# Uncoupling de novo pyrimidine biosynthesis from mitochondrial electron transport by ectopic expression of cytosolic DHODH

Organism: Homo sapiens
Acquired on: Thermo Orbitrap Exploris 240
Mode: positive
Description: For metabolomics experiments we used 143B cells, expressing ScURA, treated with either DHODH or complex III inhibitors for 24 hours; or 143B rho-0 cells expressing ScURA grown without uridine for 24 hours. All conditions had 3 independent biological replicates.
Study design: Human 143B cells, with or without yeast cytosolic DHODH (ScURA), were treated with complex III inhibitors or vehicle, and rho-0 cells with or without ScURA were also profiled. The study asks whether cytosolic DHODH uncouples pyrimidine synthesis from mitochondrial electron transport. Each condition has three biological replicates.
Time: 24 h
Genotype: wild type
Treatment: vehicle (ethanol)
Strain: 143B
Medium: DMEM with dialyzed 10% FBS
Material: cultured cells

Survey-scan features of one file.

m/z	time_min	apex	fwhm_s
882.737	1.60	5.3e5	5
86.060	1.60	3.6e5	29
323.089	1.60	2.8e5	8
156.981	1.60	2.7e5	18
158.096	1.60	2.1e5	12
219.134	1.60	1.6e5	7
144.982	1.60	1.4e5	27
213.095	1.60	1.2e5	6
158.081	1.60	9.9e4	7
401.196	1.60	9.1e4	8
315.159	1.60	8.2e4	17
518.203	1.60	7.5e4	5
353.117	1.62	8.3e5	8
156.102	1.62	2.3e5	12
170.096	1.62	1.3e5	22
112.087	1.62	7.3e4	23
74.096	1.63	9.5e5	19
250.051	1.63	4.9e5	29
174.113	1.63	2.5e5	10
216.066	1.63	2.3e5	25
72.081	1.63	1.8e5	34
100.039	1.63	1.3e5	26
89.107	1.63	1.1e5	21
236.073	1.63	1.0e5	35
232.040	1.63	7.0e4	20
172.097	1.65	7.1e5	13
156.081	1.65	3.0e5	9
375.099	1.65	1.2e5	8
114.094	1.65	8.5e4	11
221.121	1.66	1.1e6	4
235.080	1.66	1.7e5	37
168.123	1.66	1.7e5	19
212.090	1.66	1.4e5	12
399.028	1.66	9.0e4	12
173.128	1.66	8.7e4	12
176.971	1.66	7.6e4	18
193.095	1.66	7.5e4	21
206.139	1.68	2.9e5	12
212.102	1.68	1.0e5	13
410.041	1.68	9.7e4	17
127.087	1.68	7.2e4	8
151.097	1.69	7.4e5	51
146.165	1.69	3.3e5	23
130.086	1.69	2.0e5	43
220.109	1.69	1.3e5	7
102.091	1.69	1.0e5	17
115.088	1.69	7.3e4	7
102.128	1.69	7.3e4	25
115.123	1.71	1.5e5	50
210.197	1.71	1.3e5	53
158.165	1.71	8.1e4	31
355.064	1.73	3.2e5	14
167.154	1.73	1.6e5	31
160.076	1.73	1.4e5	10
139.123	1.73	9.5e4	42
184.097	1.74	2.4e5	11
453.188	1.74	2.0e5	9
134.081	1.74	1.1e5	12
202.107	1.76	5.2e5	10
264.082	1.76	1.8e5	11
509.185	1.76	8.6e4	12
257.153	1.76	7.6e4	15
124.039	1.77	8.1e5	9
220.112	1.77	1.9e5	8
271.075	1.77	1.6e5	17
258.074	1.77	1.2e5	11
161.092	1.77	1.2e5	12
111.092	1.77	1.0e5	29
110.060	1.79	1.4e5	14
139.050	1.79	9.3e4	12
167.093	1.82	2.1e5	8
212.090	1.87	1.0e5	8
445.165	1.90	2.5e5	30
85.076	1.91	4.9e5	4
103.087	1.91	2.6e5	4
128.954	1.91	2.0e5	34
184.181	1.91	7.0e4	47
256.059	1.93	1.1e5	32
166.975	1.93	8.8e4	32
62.982	1.93	7.2e4	31
319.055	1.94	7.6e4	33
296.052	1.96	1.2e5	23
212.033	1.98	1.3e5	34
876.802	2.01	7.1e4	43
182.165	2.12	9.8e4	54
680.481	2.26	8.6e4	101
85.076	2.27	1.1e6	3
74.060	2.27	4.6e5	4
98.071	2.27	3.5e5	3
103.087	2.27	3.1e5	3
101.071	2.27	2.2e5	4
99.055	2.27	9.3e4	5
90.055	2.27	8.5e4	44
251.185	2.31	1.1e5	28
123.055	2.35	1.0e6	30
272.259	2.35	1.8e5	18
400.244	2.35	1.4e5	94
262.144	2.35	1.1e5	7
383.218	2.35	7.8e4	46
332.331	2.37	4.0e5	9
225.196	2.37	1.7e5	17
313.176	2.37	1.6e5	13
214.253	2.37	1.1e5	16
367.173	2.37	9.4e4	5
227.175	2.37	8.7e4	6
399.213	2.37	8.5e4	5
175.087	2.37	7.8e4	6
240.171	2.37	7.7e4	9
326.208	2.38	1.2e6	4
515.170	2.38	1.1e6	3
184.133	2.38	1.0e6	3
202.180	2.38	1.0e6	4
275.049	2.38	8.6e5	3
120.066	2.38	5.4e5	4
202.144	2.38	4.9e5	3
206.139	2.38	4.2e5	4
232.154	2.38	4.1e5	3
284.197	2.38	3.8e5	6
295.165	2.38	3.8e5	4
330.203	2.38	3.4e5	4
316.187	2.38	3.3e5	4
261.121	2.38	3.3e5	10
313.122	2.38	3.0e5	4
173.128	2.38	2.8e5	4
267.134	2.38	2.8e5	3
162.058	2.38	2.7e5	3
237.123	2.38	2.7e5	4
299.094	2.38	2.5e5	3
214.107	2.38	2.3e5	4
228.123	2.38	2.1e5	4
194.081	2.38	2.1e5	3
96.045	2.38	2.1e5	8
263.139	2.38	2.0e5	4
414.333	2.38	2.0e5	5
89.071	2.38	1.7e5	4
152.107	2.38	1.7e5	5
283.122	2.38	1.7e5	6
214.144	2.38	1.6e5	3
314.181	2.38	1.6e5	5
230.139	2.38	1.4e5	6
342.203	2.38	1.4e5	5
182.118	2.38	1.4e5	5
198.149	2.38	1.4e5	6
193.134	2.38	1.3e5	10
211.108	2.38	1.3e5	3
142.086	2.38	1.2e5	5
102.055	2.38	1.2e5	5
212.128	2.38	1.2e5	5
209.154	2.38	1.1e5	6
217.107	2.38	1.1e5	13
156.138	2.38	1.1e5	7
369.214	2.38	1.1e5	3
216.159	2.38	9.9e4	6
126.091	2.38	9.8e4	6
232.118	2.38	9.5e4	5
256.166	2.38	9.4e4	8
154.086	2.38	9.1e4	8
316.285	2.38	9.0e4	7
168.102	2.38	8.6e4	8
127.087	2.38	8.5e4	6
222.113	2.38	7.9e4	8
246.134	2.38	7.4e4	5
260.186	2.38	7.4e4	4
161.092	2.40	1.0e6	4
223.118	2.40	7.7e5	4
218.139	2.40	7.6e5	3
148.043	2.40	6.4e5	4
204.123	2.40	5.9e5	5
147.076	2.40	4.3e5	5
122.097	2.40	3.8e5	5
357.213	2.40	3.7e5	4
226.144	2.40	3.2e5	4
509.185	2.40	3.1e5	4
250.129	2.40	3.0e5	4
144.066	2.40	3.0e5	4
253.128	2.40	2.9e5	3
244.154	2.40	2.8e5	3
198.113	2.40	2.7e5	4
215.139	2.40	2.7e5	11
286.176	2.40	2.6e5	4
210.110	2.40	2.5e5	5
312.192	2.40	2.1e5	4
116.107	2.40	2.0e5	4
281.150	2.40	2.0e5	4
132.102	2.40	2.0e5	4
171.102	2.40	1.6e5	4
260.149	2.40	1.5e5	5
537.152	2.40	1.5e5	4
216.123	2.40	1.4e5	4
166.086	2.40	1.4e5	6
366.214	2.40	1.3e5	4
225.124	2.40	1.3e5	4
212.090	2.40	1.3e5	15
245.100	2.40	1.2e5	5
159.113	2.40	1.2e5	3
200.128	2.40	1.2e5	5
376.187	2.40	1.1e5	4
142.123	2.40	1.1e5	5
263.096	2.40	1.1e5	4
197.103	2.40	1.1e5	4
